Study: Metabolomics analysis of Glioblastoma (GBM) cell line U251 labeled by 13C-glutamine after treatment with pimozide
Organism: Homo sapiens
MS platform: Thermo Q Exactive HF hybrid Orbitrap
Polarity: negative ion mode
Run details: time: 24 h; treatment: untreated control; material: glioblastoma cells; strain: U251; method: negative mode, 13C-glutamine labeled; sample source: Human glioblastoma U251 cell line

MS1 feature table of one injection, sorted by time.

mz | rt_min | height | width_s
568.057 | 7.78 | 2.0e5 | 3
685.008 | 7.78 | 2.6e5 | 2
185.989 | 7.78 | 1.9e5 | 3
402.994 | 7.79 | 1.0e6 | 3
282.962 | 7.79 | 6.9e5 | 3
314.882 | 7.79 | 3.2e5 | 1
286.945 | 7.79 | 2.4e5 | 3
178.884 | 7.79 | 1.6e5 | 3
196.895 | 7.79 | 1.1e6 | 5
587.030 | 7.79 | 5.0e5 | 3
259.022 | 7.79 | 4.5e5 | 5
352.903 | 7.79 | 3.8e5 | 4
111.009 | 7.80 | 7.7e5 | 2
322.044 | 7.80 | 2.4e5 | 4
248.918 | 7.80 | 2.2e5 | 5
115.022 | 7.80 | 2.0e5 | 2
114.019 | 7.80 | 1.8e5 | 2
173.009 | 7.80 | 1.7e5 | 1
254.926 | 7.81 | 8.4e5 | 5
165.019 | 7.81 | 7.4e5 | 2
134.865 | 7.81 | 6.3e5 | 3
261.072 | 7.81 | 6.3e5 | 1
147.030 | 7.81 | 4.5e5 | 1
136.024 | 7.81 | 4.4e5 | 1
115.004 | 7.81 | 2.8e5 | 2
121.030 | 7.81 | 2.6e5 | 2
129.019 | 7.81 | 2.5e5 | 2
132.868 | 7.81 | 6.1e5 | 3
116.929 | 7.81 | 4.8e5 | 2
226.986 | 7.81 | 3.0e5 | 1
130.958 | 7.81 | 2.7e5 | 47
208.934 | 7.81 | 1.5e6 | 1
210.931 | 7.81 | 6.2e5 | 1
270.900 | 7.81 | 2.9e5 | 5
268.942 | 7.81 | 1.8e5 | 5
209.934 | 7.81 | 1.6e5 | 1
131.035 | 7.82 | 7.0e5 | 1
117.019 | 7.82 | 3.9e5 | 1
286.911 | 7.82 | 2.6e5 | 1
322.913 | 7.82 | 2.5e5 | 5
